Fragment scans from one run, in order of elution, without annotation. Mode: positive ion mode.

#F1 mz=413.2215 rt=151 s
strong (>30%): 381.1844
medium (5-30%): 383.2016 370.8796 369.1894 351.1817 337.1583

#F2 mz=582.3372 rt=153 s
strong (>30%): 582.3290
medium (5-30%): 554.3299 297.1272
weak (<5%): 555.3361 298.1262

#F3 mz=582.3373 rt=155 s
strong (>30%): 554.3331 297.1277
medium (5-30%): 555.3347 455.2639 299.1352 298.1276

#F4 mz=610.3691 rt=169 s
strong (>30%): 593.3274 583.3746 582.3629 483.2944
medium (5-30%): 469.2819

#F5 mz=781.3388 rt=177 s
strong (>30%): 475.1518 437.1921
medium (5-30%): 778.3226 601.2610 540.1076 476.1550 346.1111

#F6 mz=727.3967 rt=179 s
strong (>30%): 695.3522 437.1942 413.2105 369.1904 337.1593
medium (5-30%): 696.3638 622.2960 382.1866 381.1843 338.1639 310.1439

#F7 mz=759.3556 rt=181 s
strong (>30%): 418.2091 390.2148
medium (5-30%): 757.3958 580.2833 579.2747 437.1950 419.2115 392.2104 391.2175 349.2032 348.2037 337.1578 305.0840 273.1105 162.0723
weak (<5%): 581.2778 438.2056 420.2018 317.2159 204.0164

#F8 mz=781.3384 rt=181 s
strong (>30%): 779.3113 475.1545 437.1949
medium (5-30%): 778.8161 778.3149 601.2597 541.1089 523.2352 477.1593 476.1594 438.2001 374.1055 346.1076 315.0517 297.1086 295.0876

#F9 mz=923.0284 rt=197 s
strong (>30%): 789.9937 677.9767

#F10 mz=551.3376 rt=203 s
strong (>30%): 551.3353
medium (5-30%): 476.2107 475.2154
weak (<5%): 463.2284 457.2065 339.2256

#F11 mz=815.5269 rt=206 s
strong (>30%): 815.5151
weak (<5%): 421.2315

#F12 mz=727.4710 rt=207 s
strong (>30%): 727.4615
weak (<5%): 642.3545 641.3526 463.2531

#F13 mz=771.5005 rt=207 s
strong (>30%): 771.4901
weak (<5%): 769.4349 685.3802

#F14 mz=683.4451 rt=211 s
strong (>30%): 681.7493 681.4150

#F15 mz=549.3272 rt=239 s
strong (>30%): 355.3232 195.0009
medium (5-30%): 531.3062 475.2822 458.2784 457.2679 395.3190 356.3269 269.0390 176.9916

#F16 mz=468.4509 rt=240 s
strong (>30%): 468.4442 368.3531 311.2950
medium (5-30%): 369.3582 328.3229 312.3006
weak (<5%): 412.3812 370.3546 329.3214

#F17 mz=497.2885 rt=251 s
strong (>30%): 441.2168
medium (5-30%): 442.2208

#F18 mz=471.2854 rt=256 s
strong (>30%): 363.1719 251.0501

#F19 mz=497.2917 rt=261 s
strong (>30%): 497.2940
medium (5-30%): 495.3008 441.2194 329.1700

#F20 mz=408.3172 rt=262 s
strong (>30%): 250.1801
medium (5-30%): 266.1724 251.1843 221.1710 206.1466 178.1180 150.0882

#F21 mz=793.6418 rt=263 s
strong (>30%): 250.1797 221.1752
medium (5-30%): 362.3021 266.1760 251.1835 248.1617 222.1817 220.1675 206.1528 178.1173
weak (<5%): 408.3115 363.3089 294.1693 267.1762 192.1328

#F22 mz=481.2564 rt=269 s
strong (>30%): 425.1844

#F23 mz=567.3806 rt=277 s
strong (>30%): 327.1628 277.1794
medium (5-30%): 567.3723 565.4240 329.1728 328.1671 313.1822 279.1926 278.1812 226.9521

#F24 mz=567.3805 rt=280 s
strong (>30%): 327.1629 277.1781
medium (5-30%): 565.4273 329.1700 328.1676 279.1915 278.1799 226.9524
weak (<5%): 326.1547 313.1805

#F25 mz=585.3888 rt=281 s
strong (>30%): 583.3607 401.1968

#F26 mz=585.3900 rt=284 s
strong (>30%): 583.3642
weak (<5%): 401.1988

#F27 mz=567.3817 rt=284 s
strong (>30%): 567.3809 327.1647 277.1790
medium (5-30%): 565.4252 329.1723 328.1657 313.1872 279.1915 278.1806
weak (<5%): 226.9516

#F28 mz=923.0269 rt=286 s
strong (>30%): 789.9929 677.9822 537.3097
medium (5-30%): 596.2972 585.3689 583.3588 565.9715

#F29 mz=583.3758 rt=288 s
strong (>30%): 581.7125 581.3664 416.1746 415.1771 401.2004 329.1823 277.1732

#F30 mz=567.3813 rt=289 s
strong (>30%): 327.1630 277.1785
medium (5-30%): 565.4229 329.1753 328.1631 313.1832 279.1937 278.1811
weak (<5%): 226.9530

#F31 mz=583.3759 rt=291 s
strong (>30%): 415.1767 401.1993 277.1738
medium (5-30%): 343.1552

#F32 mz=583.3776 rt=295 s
strong (>30%): 415.1772 401.1962
medium (5-30%): 343.1540 277.1824

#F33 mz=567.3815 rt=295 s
strong (>30%): 327.1630 277.1794
medium (5-30%): 565.4272 329.1723 328.1662 313.1832 279.1929 278.1807
weak (<5%): 385.2018

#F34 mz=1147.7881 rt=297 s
strong (>30%): 585.3753 584.3665 583.3651
medium (5-30%): 586.3796

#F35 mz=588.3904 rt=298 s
strong (>30%): 586.3795 585.3757
medium (5-30%): 584.3645 402.1969 401.1950
weak (<5%): 403.1957

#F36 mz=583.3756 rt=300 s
strong (>30%): 401.1989
medium (5-30%): 581.3750 415.1799 403.1972 402.2010 343.1571 233.0115

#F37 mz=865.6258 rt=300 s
strong (>30%): 495.3015 393.2995
medium (5-30%): 497.3089 496.3029 394.3004

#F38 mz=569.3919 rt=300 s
strong (>30%): 327.1644 277.1795
medium (5-30%): 567.3739 328.1650 313.1836 279.1880 278.1793 226.9543

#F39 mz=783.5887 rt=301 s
strong (>30%): 413.2672 393.3001
medium (5-30%): 414.2688 394.3020
weak (<5%): 301.1440

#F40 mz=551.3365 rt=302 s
strong (>30%): 551.3289
medium (5-30%): 549.3373

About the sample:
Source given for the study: Marine Actinomycetes
Mass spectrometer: micrOTOF-Q II
Preparation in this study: Small-scale cultures extracted with ethyl acetate/methanol; analysed by LC-MS on a micrOTOF-Q II.
This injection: material: culture extract; medium: ISP2; extract: ethyl acetate/methanol
Dataset: 1000Actinomycetes-EthylAcetate
Tags: Actinomycetes, Streptomyces, Marine Natural Products
MassIVE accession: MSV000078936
